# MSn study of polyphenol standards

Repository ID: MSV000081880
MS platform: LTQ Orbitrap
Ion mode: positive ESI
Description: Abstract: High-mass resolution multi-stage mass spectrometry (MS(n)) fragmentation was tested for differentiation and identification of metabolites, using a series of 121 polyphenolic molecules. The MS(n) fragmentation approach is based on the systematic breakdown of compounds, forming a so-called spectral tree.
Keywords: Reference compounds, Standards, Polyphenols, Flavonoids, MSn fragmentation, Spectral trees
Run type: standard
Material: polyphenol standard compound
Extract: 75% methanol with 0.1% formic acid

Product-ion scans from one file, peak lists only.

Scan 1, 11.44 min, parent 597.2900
237.1101 | 86; 249.0968 | 74; 351.1786 | 101; 381.1864 | 76; 445.1555 | 74; 445.3717 | 89; 445.4392 | 83; 446.1212 | 79; 451.2685 | 86; 461.1871 | 216; 467.2248 | 79; 526.3715 | 75; 526.4479 | 107; 526.5102 | 104; 532.8262 | 294; 537.3051 | 111; 537.3335 | 102; 550.8426 | 324; 550.8838 | 193; 564.3672 | 78; 564.8359 | 709; 565.3311 | 76; 565.8352 | 211; 577.8039 | 84; 578.7369 | 999; 578.8524 | 682; 579.7362 | 373; 579.8503 | 220

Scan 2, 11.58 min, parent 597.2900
237.1094 | 86; 339.0634 | 114; 381.1904 | 98; 445.2028 | 92; 445.3604 | 90; 445.8066 | 125; 445.8677 | 89; 445.9409 | 135; 461.1848 | 281; 461.5023 | 111; 467.2596 | 161; 523.2852 | 118; 526.3792 | 207; 526.4651 | 160; 526.5044 | 90; 532.8261 | 294; 534.3955 | 94; 537.3040 | 132; 537.3400 | 91; 546.8238 | 125; 550.8417 | 357; 550.8868 | 200; 564.8356 | 778; 565.8332 | 247; 578.7368 | 999; 578.8521 | 746; 579.7360 | 384; 579.8493 | 305

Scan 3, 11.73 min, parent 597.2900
339.0521 | 125; 445.5124 | 100; 445.7087 | 107; 445.7812 | 97; 445.9590 | 78; 446.1170 | 91; 446.2018 | 88; 461.1872 | 228; 461.5042 | 158; 467.2249 | 85; 467.2610 | 122; 509.2708 | 87; 526.3616 | 107; 526.4001 | 96; 526.4620 | 159; 532.8242 | 265; 534.3969 | 110; 537.3040 | 146; 537.3362 | 117; 546.8208 | 121; 550.8428 | 358; 550.8866 | 153; 564.8355 | 719; 565.8339 | 197; 578.7371 | 999; 578.8524 | 765; 579.7356 | 387; 579.8506 | 215

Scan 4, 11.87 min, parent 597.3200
249.1218 | 113; 295.1511 | 115; 351.1788 | 90; 381.1855 | 97; 409.2192 | 97; 445.4639 | 92; 445.8286 | 154; 445.9304 | 99; 445.9753 | 95; 446.0544 | 136; 446.1482 | 115; 446.3939 | 91; 461.1852 | 208; 467.2265 | 95; 526.3627 | 117; 526.4463 | 251; 526.5024 | 110; 532.8256 | 292; 537.3096 | 124; 537.3342 | 125; 550.8419 | 336; 550.8846 | 212; 564.8342 | 717; 565.8354 | 225; 578.7368 | 999; 578.8522 | 693; 579.7366 | 420; 579.8492 | 265

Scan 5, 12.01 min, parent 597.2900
198.9301 | 218; 295.1504 | 102; 339.0855 | 92; 353.1904 | 81; 445.8336 | 116; 445.9270 | 153; 446.2691 | 91; 461.1862 | 221; 461.4747 | 91; 461.5186 | 176; 526.3282 | 107; 526.4010 | 107; 526.4401 | 226; 526.5352 | 86; 532.8255 | 282; 534.3981 | 144; 537.3045 | 158; 550.8071 | 133; 550.8446 | 251; 550.8867 | 190; 560.8423 | 82; 564.8348 | 779; 565.8337 | 213; 578.7367 | 999; 578.8088 | 85; 578.8522 | 683; 579.7362 | 351; 579.8513 | 287

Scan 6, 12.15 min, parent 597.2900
249.1262 | 102; 381.1866 | 128; 409.2202 | 85; 445.4523 | 93; 445.6634 | 110; 445.8047 | 155; 445.8365 | 81; 445.8817 | 96; 446.1762 | 117; 446.2492 | 87; 446.3636 | 115; 461.1860 | 246; 461.4985 | 147; 467.2633 | 132; 526.3258 | 152; 526.3713 | 169; 526.4058 | 217; 532.8253 | 211; 546.8224 | 125; 550.8066 | 105; 550.8447 | 314; 550.8870 | 121; 564.8352 | 780; 565.8348 | 209; 578.7369 | 999; 578.8516 | 719; 579.7372 | 329; 579.8523 | 243

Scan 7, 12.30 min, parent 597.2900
198.9326 | 247; 237.1077 | 102; 351.1807 | 104; 381.1858 | 103; 445.4991 | 103; 445.7210 | 96; 445.8322 | 101; 446.0280 | 102; 461.1870 | 260; 461.5226 | 112; 467.2605 | 102; 526.3168 | 109; 526.3654 | 164; 526.4165 | 290; 526.4628 | 104; 526.4918 | 105; 532.8263 | 277; 534.3944 | 100; 537.3089 | 94; 537.3358 | 123; 550.8420 | 348; 550.8874 | 178; 564.8354 | 680; 565.8360 | 242; 578.7368 | 999; 578.8517 | 712; 579.7357 | 354; 579.8500 | 285

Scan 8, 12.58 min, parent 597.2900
249.1209 | 83; 366.1965 | 78; 381.1893 | 79; 445.5477 | 97; 445.7234 | 83; 445.9159 | 116; 446.1096 | 78; 446.1456 | 105; 446.3203 | 81; 461.1862 | 145; 467.2263 | 107; 467.2640 | 108; 509.2931 | 83; 526.3571 | 91; 526.4481 | 320; 526.4949 | 93; 532.8258 | 199; 537.2983 | 95; 537.3326 | 116; 546.8235 | 86; 550.8420 | 304; 550.8857 | 174; 564.8350 | 647; 565.8336 | 197; 578.7363 | 999; 578.8517 | 739; 579.7360 | 334; 579.8493 | 244

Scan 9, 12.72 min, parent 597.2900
409.2166 | 111; 445.4277 | 88; 445.7381 | 106; 445.7923 | 109; 445.9094 | 89; 446.0269 | 104; 446.0703 | 100; 446.1948 | 92; 446.3905 | 105; 461.1877 | 146; 461.4816 | 117; 467.2618 | 128; 526.4044 | 100; 526.4627 | 168; 526.5267 | 116; 532.8265 | 206; 537.3094 | 101; 537.3331 | 110; 546.8278 | 142; 550.8425 | 311; 550.8851 | 194; 564.8352 | 739; 565.8343 | 250; 577.8010 | 91; 578.7369 | 999; 578.8514 | 799; 579.7384 | 302; 579.8504 | 260

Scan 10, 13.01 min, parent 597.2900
198.9313 | 127; 201.2393 | 87; 249.1432 | 139; 445.7697 | 117; 445.9045 | 103; 445.9846 | 161; 446.0308 | 195; 446.2035 | 118; 446.2622 | 133; 446.3029 | 86; 446.5410 | 94; 461.1876 | 234; 461.4901 | 96; 467.2599 | 135; 526.3428 | 181; 526.4336 | 143; 532.8263 | 241; 537.2666 | 82; 537.3066 | 84; 546.8228 | 94; 550.8425 | 321; 550.8873 | 149; 564.8360 | 776; 565.8352 | 237; 578.7366 | 999; 578.8519 | 770; 579.7366 | 403; 579.8499 | 267

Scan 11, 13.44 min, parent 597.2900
249.0902 | 114; 314.9028 | 85; 445.1850 | 108; 445.3335 | 118; 445.3705 | 135; 445.4818 | 82; 445.5329 | 105; 445.6779 | 91; 445.7433 | 111; 461.1858 | 147; 461.4763 | 170; 467.2625 | 90; 526.4124 | 246; 526.4532 | 113; 526.4909 | 94; 532.8265 | 164; 534.3752 | 87; 537.3425 | 97; 546.8229 | 96; 550.8434 | 241; 550.8848 | 195; 553.0795 | 100; 564.8350 | 645; 565.8353 | 241; 578.7371 | 999; 578.8517 | 771; 579.7365 | 347; 579.8521 | 269

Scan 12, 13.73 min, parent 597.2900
295.1500 | 90; 365.1934 | 87; 404.8018 | 89; 409.2204 | 95; 412.5025 | 79; 443.8039 | 97; 444.0850 | 114; 444.2208 | 86; 444.3344 | 92; 444.4391 | 95; 444.7537 | 90; 461.1882 | 136; 461.4826 | 127; 467.2252 | 85; 467.2619 | 111; 526.3881 | 157; 526.4417 | 140; 532.8254 | 248; 537.3028 | 91; 537.3405 | 104; 550.8425 | 279; 550.8875 | 177; 564.8352 | 763; 565.8351 | 190; 578.7365 | 999; 578.8524 | 715; 579.7365 | 378; 579.8491 | 268

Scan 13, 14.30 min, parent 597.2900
198.9328 | 125; 249.0531 | 85; 381.1873 | 82; 444.0865 | 94; 444.1939 | 78; 444.2610 | 83; 444.3347 | 79; 444.3770 | 94; 444.4371 | 110; 444.6591 | 129; 461.1854 | 184; 461.4949 | 137; 467.2609 | 89; 526.3714 | 165; 526.4370 | 90; 532.8255 | 219; 537.3032 | 154; 537.3341 | 122; 544.7369 | 79; 550.8062 | 114; 550.8423 | 217; 550.8838 | 121; 564.8347 | 726; 565.8355 | 227; 578.7366 | 999; 578.8522 | 714; 579.7358 | 380; 579.8512 | 272

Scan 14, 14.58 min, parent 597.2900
198.9319 | 100; 295.1508 | 135; 351.1787 | 97; 367.2091 | 97; 443.8951 | 125; 444.0149 | 137; 444.1935 | 116; 444.3116 | 219; 444.4345 | 94; 461.1881 | 161; 461.4833 | 141; 467.2633 | 141; 526.2819 | 121; 526.3979 | 108; 526.4351 | 139; 526.4727 | 136; 532.8256 | 253; 537.3082 | 118; 537.3311 | 112; 546.8259 | 129; 550.8422 | 288; 550.8869 | 185; 564.8352 | 659; 565.8340 | 290; 578.7366 | 999; 578.8522 | 696; 579.7360 | 386; 579.8522 | 234

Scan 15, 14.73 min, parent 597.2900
198.9326 | 138; 295.1512 | 104; 339.0626 | 87; 367.1715 | 92; 444.1785 | 145; 444.2234 | 95; 444.2742 | 105; 444.3161 | 164; 444.3612 | 88; 461.1877 | 233; 461.4748 | 89; 467.2592 | 107; 526.4091 | 201; 526.4487 | 255; 529.0304 | 93; 532.8270 | 181; 534.3881 | 155; 537.3052 | 110; 546.8262 | 134; 550.8434 | 278; 550.8870 | 178; 560.7666 | 95; 564.8350 | 637; 565.8344 | 254; 578.7371 | 999; 578.8522 | 703; 579.7358 | 317; 579.8512 | 293
